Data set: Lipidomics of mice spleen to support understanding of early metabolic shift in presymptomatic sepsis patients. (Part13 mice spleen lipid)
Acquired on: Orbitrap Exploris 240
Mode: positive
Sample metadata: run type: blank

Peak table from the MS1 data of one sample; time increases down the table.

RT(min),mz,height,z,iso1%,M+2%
8.08,850.136,6.3e4,-,-,-
8.09,952.301,1.6e5,1,84,82
8.09,980.333,1.2e5,-,-,-
8.09,966.316,6.7e4,1,97,74
8.11,477.302,5.8e4,-,-,-
8.11,408.851,4.9e4,-,-,-
8.14,760.223,6.9e4,-,-,-
8.14,537.147,5.8e4,-,-,-
8.15,304.896,7.0e4,-,-,-
8.16,955.300,9.3e4,-,-,-
8.16,784.575,8.5e4,-,-,-
8.16,703.507,6.0e4,-,-,-
8.16,837.946,5.9e4,-,-,-
8.17,789.577,7.4e4,-,-,-
8.17,759.903,5.6e4,-,-,-
8.17,796.251,4.9e4,-,-,-
8.17,540.410,4.8e4,-,-,-
8.17,294.878,4.8e4,-,-,-
8.18,803.589,6.2e4,-,-,-
8.18,748.543,6.0e4,-,-,-
8.18,681.846,5.6e4,-,-,-
8.18,636.478,5.1e4,-,-,-
8.19,357.927,9.0e4,-,-,-
8.19,701.193,8.9e4,-,-,-
8.19,864.394,8.1e4,-,-,-
8.19,256.300,5.8e4,-,-,-
8.19,300.916,5.1e4,-,-,-
8.19,873.561,5.0e4,-,-,-
8.20,379.014,1.2e5,-,-,-
8.20,672.491,1.1e5,-,-,-
8.20,724.040,7.0e4,-,-,-
8.20,850.384,6.3e4,-,-,-
8.20,817.609,6.2e4,-,-,-
8.20,662.832,5.9e4,-,-,-
8.20,813.261,5.8e4,-,-,-
8.20,551.345,5.5e4,2,68,-
8.20,743.545,5.3e4,-,-,-
8.20,433.283,5.2e4,-,-,-
8.20,538.146,4.9e4,-,-,-
8.21,791.569,1.7e5,1,49,-
8.21,781.580,1.0e5,2,99,-
8.21,513.322,8.9e4,-,-,-
8.21,806.258,8.1e4,-,-,-
8.21,241.203,6.4e4,-,-,-
8.21,843.582,6.4e4,-,-,-
8.21,653.408,6.3e4,-,-,-
8.21,595.372,6.3e4,-,-,-
8.21,820.601,5.9e4,-,-,-
8.21,623.388,4.8e4,-,-,-
8.22,837.566,2.2e5,-,-,-
8.22,203.086,1.2e5,-,-,-
8.22,681.997,5.2e4,-,-,-
8.22,584.358,5.1e4,-,-,-
8.22,617.385,4.9e4,-,-,-
8.22,1034.677,4.8e4,-,-,-
8.24,905.554,1.1e5,1,34,-
8.24,694.520,8.2e4,-,-,-
8.24,491.309,7.6e4,-,-,-
8.24,717.440,7.4e4,-,-,-
8.24,751.601,7.3e4,-,-,-
8.24,937.570,7.2e4,-,-,-
8.24,327.008,5.9e4,-,-,-
8.24,774.591,5.2e4,-,-,-
8.24,257.197,4.9e4,-,-,-
8.25,203.081,9.4e4,-,-,-
8.25,396.284,9.0e4,2,70,-
8.25,721.207,8.1e4,-,-,-
8.25,847.619,7.6e4,-,-,-
8.25,864.642,7.6e4,-,-,-
8.25,749.835,6.9e4,-,-,-
8.25,789.078,6.6e4,3,105,-
8.25,806.596,6.5e4,-,-,-
8.25,740.553,6.4e4,-,-,-
8.25,796.582,6.4e4,-,-,-
8.25,1040.630,6.2e4,-,-,-
8.25,956.212,6.0e4,-,-,-
8.26,838.569,9.7e4,-,-,-
8.26,601.374,7.9e4,-,-,-
8.26,447.117,7.2e4,-,-,-
8.26,839.624,6.0e4,-,-,-
8.26,425.365,5.4e4,-,-,-
8.26,661.495,5.4e4,-,-,-
8.27,681.487,6.8e4,-,-,-
8.27,793.574,5.9e4,-,-,-
8.27,665.499,5.2e4,2,92,-
8.27,710.394,4.9e4,-,-,-
8.28,587.366,1.2e5,-,-,-
8.28,912.586,7.7e4,-,-,-
8.28,764.561,7.3e4,-,-,-
8.28,551.345,6.8e4,-,-,-
8.28,798.262,5.7e4,3,172,-
8.29,720.537,6.4e4,3,103,-
8.29,840.124,5.2e4,-,-,-
8.31,639.398,5.3e4,-,-,-
8.32,680.480,1.2e5,-,-,-
8.32,701.194,5.1e4,-,-,-
8.35,778.915,4.8e4,-,-,-
8.37,743.544,5.0e4,-,-,-
8.40,806.092,4.9e4,-,-,-
8.40,764.562,4.9e4,-,-,-
8.48,840.122,5.4e4,-,-,-
8.49,788.233,5.3e4,-,-,-
8.50,749.546,5.4e4,-,-,-
8.50,791.589,5.2e4,-,-,-
8.55,878.905,5.5e4,-,-,-
8.56,815.597,4.9e4,-,-,-
8.61,798.594,5.3e4,-,-,-
8.64,879.156,5.4e4,-,-,-
8.65,1024.621,5.0e4,-,-,-
8.66,745.548,5.4e4,-,-,-
8.66,740.553,5.1e4,-,-,-
8.90,733.550,5.1e4,-,-,-
8.91,818.593,5.0e4,-,-,-
8.99,654.211,7.7e4,-,-,-
9.00,655.212,5.7e4,1,55,-
9.11,662.833,5.1e4,-,-,-
9.11,617.385,4.8e4,-,-,-
9.19,272.876,7.1e4,-,-,-
9.21,660.308,4.9e4,-,-,-
9.26,677.335,4.9e4,-,-,-
9.27,734.569,5.3e4,-,-,-
9.31,1194.818,6.8e4,-,-,-
9.32,511.355,6.9e4,-,-,-
9.38,803.589,4.8e4,-,-,-
9.41,768.563,4.8e4,-,-,-
9.43,835.220,1.0e5,1,80,42
9.43,1195.821,4.9e4,-,-,-
9.46,834.218,1.2e5,-,-,-
9.50,776.571,6.6e4,-,-,-
9.55,821.278,9.9e4,1,64,-
9.59,662.833,5.5e4,-,-,-
9.60,778.916,5.7e4,-,-,-
9.61,690.264,1.3e5,1,29,-
9.62,731.536,5.5e4,-,-,-
9.63,662.498,4.8e4,-,-,-
9.66,788.233,2.1e5,1,78,59
9.91,894.187,5.3e4,1,88,-
9.99,780.231,5.0e4,-,-,-
10.10,838.217,5.9e4,-,-,-
10.11,721.208,6.1e4,-,-,-
10.11,609.881,5.2e4,-,-,-
10.12,818.593,4.9e4,-,-,-
10.13,835.220,2.0e5,-,-,-
10.13,836.219,1.9e5,1,53,-
10.13,753.564,5.8e4,-,-,-
10.14,739.887,5.6e4,-,-,-
10.16,662.498,5.6e4,-,-,-
10.18,869.145,5.2e4,-,-,-
10.20,703.508,5.4e4,-,-,-
10.21,687.507,5.3e4,-,-,-
10.22,307.950,7.3e4,-,-,-
10.22,716.521,6.1e4,-,-,-
10.22,836.957,5.2e4,-,-,-
10.23,529.332,4.8e4,-,-,-
10.24,937.197,4.8e4,-,-,-
10.25,759.902,6.1e4,-,-,-
10.29,686.182,5.0e4,-,-,-
10.31,868.645,5.1e4,-,-,-
10.32,477.301,5.5e4,-,-,-
10.35,951.709,6.2e4,-,-,-
10.35,720.538,6.2e4,-,-,-
10.36,662.498,5.0e4,3,99,-
10.37,875.653,5.1e4,-,-,-
10.37,853.250,4.8e4,-,-,-
10.41,749.548,6.3e4,-,-,-
10.41,695.022,4.8e4,-,-,-
10.43,294.878,5.6e4,-,-,-
10.44,798.595,5.0e4,-,-,-
10.46,745.547,6.7e4,-,-,-
10.47,798.262,5.4e4,-,-,-
10.48,379.014,1.4e5,-,-,-
10.48,774.252,4.8e4,-,-,-
10.50,817.608,4.9e4,-,-,-
10.52,701.193,5.3e4,-,-,-
10.54,579.362,8.7e4,-,-,-
10.54,662.498,6.8e4,-,-,-
10.55,480.850,6.3e4,-,-,-
10.56,1026.319,1.1e5,-,-,-
10.56,565.855,8.1e4,-,-,-
10.56,535.335,7.3e4,-,-,-
10.56,801.587,5.8e4,-,-,-
10.56,920.558,5.6e4,-,-,-
10.56,691.505,5.4e4,-,-,-
10.56,1029.319,5.3e4,1,69,-
10.57,1024.621,4.8e4,-,-,-
10.58,840.126,7.6e4,-,-,-
10.58,789.577,5.6e4,-,-,-
10.58,636.479,5.4e4,-,-,-
10.61,668.619,1.3e5,1,45,-
10.61,1054.353,8.3e4,1,100,78
10.61,1027.320,7.4e4,1,100,-
10.61,897.666,5.6e4,-,-,-
10.61,491.810,4.9e4,-,-,-
10.62,701.408,1.7e5,1,58,-
10.62,707.495,6.3e4,-,-,-
10.62,966.219,5.9e4,-,-,-
10.62,906.260,5.3e4,-,-,-
10.63,776.577,7.9e4,-,-,-
10.63,1399.995,5.5e4,-,-,-
10.63,868.645,5.0e4,-,-,-
10.63,721.206,5.0e4,-,-,-
10.63,301.142,4.9e4,-,-,-
10.64,875.653,5.7e4,-,-,-
10.65,733.546,6.3e4,-,-,-
10.65,682.180,6.3e4,-,-,-
10.65,724.041,5.5e4,-,-,-
10.66,721.507,7.6e4,-,-,-
10.66,782.083,5.6e4,-,-,-
10.66,1398.991,4.8e4,-,-,-
10.67,750.558,2.1e5,1,55,-
10.67,706.496,1.0e5,-,-,-
10.68,379.014,1.3e5,-,-,-
10.68,637.468,6.2e4,-,-,-
10.68,772.566,5.8e4,-,-,-
10.68,820.601,4.8e4,-,-,-
10.69,537.535,1.0e5,1,38,-
10.72,778.916,6.9e4,-,-,-
10.72,681.845,5.3e4,-,-,-
10.76,662.497,6.3e4,-,-,-
10.78,350.892,1.9e5,-,-,-
10.78,610.625,1.0e5,-,-,-
10.78,898.168,6.0e4,-,-,-
10.78,759.901,5.1e4,-,-,-
10.80,686.181,5.5e4,-,-,-
10.82,965.716,4.8e4,-,-,-
10.83,593.442,4.8e4,-,-,-
10.86,579.361,5.1e4,-,-,-
10.89,869.145,5.0e4,-,-,-
10.92,767.560,6.8e4,-,-,-
10.92,965.968,5.1e4,-,-,-
10.95,753.561,5.4e4,-,-,-
10.95,733.547,5.0e4,-,-,-
10.95,778.584,4.9e4,-,-,-
10.96,617.385,4.9e4,-,-,-
10.96,595.372,4.9e4,2,61,-
10.98,798.595,5.0e4,-,-,-
10.98,716.521,4.9e4,-,-,-
11.06,762.560,6.8e4,-,-,-
11.07,716.520,5.9e4,-,-,-
11.10,612.162,5.9e4,-,-,-
11.15,418.880,1.0e5,-,-,-
11.16,681.845,4.9e4,-,-,-
11.16,672.491,4.8e4,-,-,-
11.20,818.594,5.4e4,-,-,-
11.30,753.559,5.0e4,-,-,-
11.47,740.221,5.2e4,-,-,-
11.59,425.915,7.0e4,-,-,-
11.60,759.902,4.8e4,-,-,-
11.66,334.915,5.8e4,-,-,-
11.67,782.082,6.0e4,-,-,-
11.72,720.538,5.1e4,-,-,-
11.78,745.548,5.7e4,-,-,-
11.86,584.358,4.8e4,-,-,-
11.93,739.887,4.8e4,-,-,-
11.95,749.548,5.7e4,-,-,-
11.95,778.581,5.1e4,-,-,-
11.98,811.605,6.8e4,-,-,-
12.02,733.549,5.8e4,-,-,-
12.20,818.593,4.8e4,-,-,-
12.21,266.927,5.2e4,-,-,-
12.24,217.105,5.9e4,-,-,-
12.28,740.554,5.3e4,-,-,-
12.30,910.238,5.5e4,1,57,-
12.31,721.208,4.9e4,-,-,-
12.33,340.863,5.6e4,-,-,-
12.35,909.239,6.5e4,-,-,-
12.35,724.042,5.2e4,-,-,-
12.37,716.520,5.1e4,-,-,-
12.38,662.832,5.3e4,-,-,-
12.39,682.180,4.8e4,-,-,-
12.42,778.582,4.9e4,-,-,-
12.54,537.148,5.4e4,-,-,-
12.62,818.593,4.9e4,-,-,-
12.73,910.237,6.9e4,1,47,-
12.75,864.250,6.5e4,1,50,-
12.77,908.238,8.4e4,1,75,-
12.80,862.251,9.9e4,-,-,-
12.80,863.252,9.9e4,-,-,-
12.80,741.549,6.0e4,-,-,-
12.91,718.296,1.3e5,-,-,-
12.91,731.535,6.0e4,-,-,-
13.04,920.558,4.9e4,-,-,-
13.05,741.547,6.9e4,-,-,-
13.07,849.519,1.0e5,-,-,-
13.07,609.881,5.9e4,-,-,-
13.07,639.398,5.5e4,-,-,-
13.07,875.319,5.2e4,-,-,-
13.07,301.142,4.9e4,-,-,-
13.08,584.359,6.8e4,-,-,-
13.09,543.340,1.2e5,-,-,-
13.09,996.605,7.9e4,-,-,-
13.10,846.234,1.3e5,-,-,-
13.10,499.314,1.0e5,-,-,-
13.10,761.685,8.4e4,-,-,-
13.10,764.894,7.5e4,-,-,-
13.10,464.374,7.4e4,-,-,-
13.10,1130.334,7.3e4,-,-,-
13.10,615.488,7.2e4,-,-,-
13.10,557.445,6.5e4,-,-,-
13.10,469.296,6.4e4,-,-,-
13.11,528.411,2.2e5,-,-,-
13.11,765.576,1.5e5,-,-,-
13.11,644.495,1.4e5,-,-,-
13.11,521.327,1.3e5,-,-,-
13.11,756.307,1.2e5,-,-,-
13.11,1053.030,1.1e5,-,-,-
13.11,686.506,9.8e4,-,-,-
13.11,770.063,9.0e4,-,-,-
13.11,338.342,7.1e4,-,-,-
13.11,717.440,6.8e4,-,-,-
13.12,782.239,1.2e5,-,-,-
13.12,811.414,1.1e5,-,-,-
13.12,797.929,9.3e4,-,-,-
13.13,694.522,1.4e5,-,-,-
13.13,774.443,1.3e5,-,-,-
13.13,864.527,1.2e5,-,-,-
13.13,902.657,1.0e5,-,-,-
13.13,332.331,1.0e5,-,-,-
13.13,587.367,9.4e4,-,-,-
13.14,394.353,1.6e5,-,-,-
13.14,855.970,1.4e5,-,-,-
13.14,756.056,1.3e5,-,-,-
13.14,408.368,1.3e5,-,-,-
13.14,908.551,1.1e5,-,-,-
13.14,926.271,1.1e5,-,-,-
13.14,628.385,1.0e5,-,-,-
13.15,858.043,2.0e5,-,-,-
13.15,781.823,1.9e5,-,-,-
13.15,426.343,1.6e5,-,-,-
13.15,789.332,1.5e5,-,-,-
13.16,1053.532,2.1e5,-,-,-
13.16,808.758,2.1e5,-,-,-
13.16,753.561,2.0e5,-,-,-
13.16,817.943,1.9e5,-,-,-
13.16,855.625,1.6e5,-,-,-
13.16,688.521,1.3e5,-,-,-
13.16,956.209,1.3e5,-,-,-
13.18,1082.052,2.1e5,-,-,-
13.18,799.084,2.0e5,-,-,-
13.18,572.437,2.0e5,-,-,-
13.18,868.644,1.9e5,2,75,-
13.18,658.511,1.8e5,-,-,-
13.18,1067.540,1.7e5,-,-,-
13.18,1081.801,1.5e5,-,-,-
13.18,998.288,1.5e5,-,-,-
13.19,745.880,1.8e5,-,-,-
13.19,1053.781,1.8e5,-,-,-
13.19,687.507,1.6e5,-,-,-
13.19,643.151,1.6e5,-,-,-
13.20,835.114,2.2e5,-,-,-
13.20,772.442,1.9e5,-,-,-
13.20,662.832,1.7e5,-,-,-
13.21,765.437,2.2e5,-,-,-
13.21,794.414,2.1e5,-,-,-
13.21,600.468,2.1e5,-,-,-
13.21,1014.252,1.7e5,-,-,-
13.22,875.983,2.2e5,-,-,-
13.22,440.358,2.1e5,-,-,-
13.22,846.430,2.0e5,-,-,-
13.22,1068.042,1.9e5,-,-,-
13.23,735.253,2.2e5,-,-,-
13.24,371.240,1.8e5,-,-,-
13.25,584.473,2.1e5,-,-,-
13.25,822.606,2.0e5,-,-,-
13.25,864.137,1.8e5,-,-,-
13.33,1000.289,2.0e5,-,-,-
13.38,1242.920,1.6e5,-,-,-
13.39,964.708,2.2e5,-,-,-
13.39,1242.418,2.2e5,-,-,-
13.39,892.542,1.9e5,-,-,-
13.39,725.543,1.7e5,-,-,-
13.40,734.122,2.1e5,-,-,-
13.40,824.115,2.0e5,-,-,-
13.40,1082.550,1.9e5,-,-,-
13.40,1009.352,1.8e5,-,-,-
13.40,1270.688,1.4e5,2,178,-
13.41,734.266,1.9e5,-,-,-
13.41,611.629,1.5e5,-,-,-
13.41,733.979,1.5e5,-,-,-
13.43,1285.448,2.0e5,2,96,-
13.43,1299.959,1.7e5,2,125,-
13.43,759.141,1.4e5,-,-,-
13.43,1299.710,1.3e5,2,143,-
13.44,1329.232,2.2e5,-,-,-
13.44,798.592,1.7e5,-,-,-
13.44,203.081,1.6e5,-,-,-
13.44,778.232,1.4e5,-,-,-
13.44,543.340,1.3e5,-,-,-
13.45,891.830,1.8e5,3,138,-
13.45,758.998,1.7e5,-,-,-
13.45,1198.887,9.7e4,-,-,-
13.46,1078.800,2.1e5,-,-,-
13.46,783.731,2.0e5,-,-,-
13.46,587.549,2.0e5,-,-,-
13.46,911.178,1.9e5,-,-,-
13.46,1067.191,1.9e5,-,-,-
13.46,775.436,1.9e5,-,-,-
13.46,891.998,1.7e5,3,118,-
13.46,1054.983,1.7e5,-,-,-
13.46,767.004,1.6e5,-,-,-
